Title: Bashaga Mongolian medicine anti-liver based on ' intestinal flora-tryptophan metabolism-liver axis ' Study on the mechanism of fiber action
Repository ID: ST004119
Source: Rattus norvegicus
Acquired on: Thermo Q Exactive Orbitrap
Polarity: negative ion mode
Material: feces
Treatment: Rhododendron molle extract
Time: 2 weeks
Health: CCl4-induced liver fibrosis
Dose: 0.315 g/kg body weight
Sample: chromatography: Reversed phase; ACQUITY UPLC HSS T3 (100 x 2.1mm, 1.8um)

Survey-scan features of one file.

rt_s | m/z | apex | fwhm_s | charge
338 | 924.5017 | 1.4e5 | 13 | -
338 | 109.3228 | 1.4e5 | 6 | -
338 | 187.9407 | 1.4e5 | 19 | -
338 | 395.2431 | 1.4e5 | 21 | -
338 | 485.2550 | 1.4e5 | 19 | -
338 | 363.2182 | 1.1e5 | 23 | -
338 | 431.2800 | 8.6e4 | 32 | -
340 | 549.1031 | 5.4e5 | 6 | -
340 | 525.2887 | 5.2e5 | 19 | -
340 | 873.5460 | 4.7e5 | 6 | -
340 | 555.2987 | 4.6e5 | 10 | -
340 | 427.2608 | 4.3e5 | 8 | -
340 | 397.1685 | 3.4e5 | 10 | -
340 | 535.3637 | 3.0e5 | 25 | -
340 | 417.1950 | 2.7e5 | 8 | -
340 | 391.2133 | 2.5e5 | 13 | -
340 | 527.3040 | 2.4e5 | 21 | -
340 | 537.3074 | 1.3e5 | 13 | -
342 | 505.3531 | 5.4e5 | 12 | 1
342 | 554.2046 | 4.7e5 | 8 | -
342 | 479.3379 | 4.7e5 | 32 | 1
342 | 865.6179 | 4.6e5 | 21 | 1
342 | 449.2909 | 4.6e5 | 10 | -
342 | 403.2846 | 4.3e5 | 6 | -
342 | 325.1839 | 3.8e5 | 10 | -
342 | 529.2835 | 3.7e5 | 13 | -
342 | 476.2625 | 3.6e5 | 19 | -
342 | 401.1999 | 3.5e5 | 10 | -
342 | 863.6028 | 3.3e5 | 17 | -
342 | 375.1841 | 3.2e5 | 12 | -
342 | 465.2855 | 3.0e5 | 19 | -
342 | 552.1265 | 2.9e5 | 32 | -
342 | 492.3404 | 2.9e5 | 10 | -
342 | 543.2985 | 2.4e5 | 23 | -
342 | 470.2756 | 2.3e5 | 6 | -
342 | 605.2025 | 2.2e5 | 23 | -
342 | 467.3009 | 1.7e5 | 6 | -
342 | 544.2505 | 1.6e5 | 12 | -
342 | 419.2799 | 1.5e5 | 19 | -
342 | 401.0876 | 1.4e5 | 15 | -
344 | 393.1949 | 5.9e5 | 11 | -
344 | 448.3061 | 5.1e5 | 6 | -
344 | 269.1756 | 2.0e5 | 6 | -
344 | 443.2800 | 1.8e5 | 19 | -
344 | 397.2593 | 9.1e4 | 11 | -
346 | 702.3082 | 4.6e5 | 9 | 1
346 | 649.2683 | 4.2e5 | 9 | -
346 | 659.3184 | 3.7e5 | 8 | -
346 | 633.3009 | 3.1e5 | 9 | -
346 | 685.2463 | 2.7e5 | 6 | -
346 | 585.4006 | 2.1e5 | 15 | -
346 | 534.3070 | 1.4e5 | 9 | -
346 | 541.3746 | 5.5e4 | 9 | -
349 | 591.3178 | 5.3e5 | 19 | 1
349 | 403.2484 | 5.2e5 | 11 | -
349 | 712.2637 | 5.0e5 | 9 | -
349 | 316.0821 | 4.8e5 | 6 | -
349 | 567.3644 | 4.8e5 | 6 | -
349 | 695.2735 | 4.5e5 | 9 | -
349 | 622.2657 | 4.2e5 | 11 | 1
349 | 135.9697 | 4.1e5 | 40 | -
349 | 987.6407 | 3.8e5 | 9 | -
349 | 259.1811 | 2.7e5 | 9 | -
349 | 572.3436 | 1.8e5 | 34 | -
349 | 731.4933 | 1.7e5 | 9 | -
349 | 738.2561 | 1.6e5 | 9 | -
349 | 224.8028 | 1.5e5 | 19 | -
351 | 491.2096 | 3.8e5 | 9 | -
351 | 407.2102 | 3.1e5 | 15 | -
351 | 558.3647 | 1.5e5 | 17 | -
351 | 891.5957 | 1.3e5 | 9 | -
351 | 136.8617 | 1.3e5 | 21 | -
351 | 423.2051 | 1.2e5 | 7 | -
351 | 533.3473 | 1.1e5 | 9 | -
351 | 568.3483 | 7.7e4 | 17 | -
353 | 287.2225 | 3.2e5 | 11 | -
353 | 349.2146 | 2.8e5 | 6 | -
353 | 139.8715 | 1.8e5 | 45 | -
353 | 309.2067 | 1.5e5 | 17 | -
353 | 487.1731 | 1.2e5 | 9 | -
353 | 507.3683 | 1.1e5 | 75 | -
353 | 511.3857 | 1.1e5 | 9 | -
353 | 553.3741 | 9.5e4 | 21 | -
353 | 520.2920 | 7.6e4 | 15 | -
355 | 307.1911 | 4.2e5 | 8 | -
355 | 680.3637 | 3.4e5 | 9 | 1
355 | 685.3552 | 1.9e5 | 11 | -
355 | 584.2835 | 1.8e5 | 8 | -
355 | 702.3454 | 1.0e5 | 9 | -
355 | 568.2981 | 9.4e4 | 17 | -
355 | 176.0343 | 6.1e4 | 15 | -
355 | 496.3727 | 5.8e4 | 19 | -
355 | 559.3274 | 5.3e4 | 24 | -
357 | 425.2462 | 5.7e5 | 11 | 1
357 | 474.2467 | 5.2e5 | 9 | -
357 | 221.1540 | 5.0e5 | 11 | -
357 | 365.2328 | 4.4e5 | 8 | 1
357 | 489.3590 | 3.0e5 | 13 | -
357 | 519.2779 | 2.3e5 | 13 | -
357 | 550.1109 | 2.2e5 | 11 | -
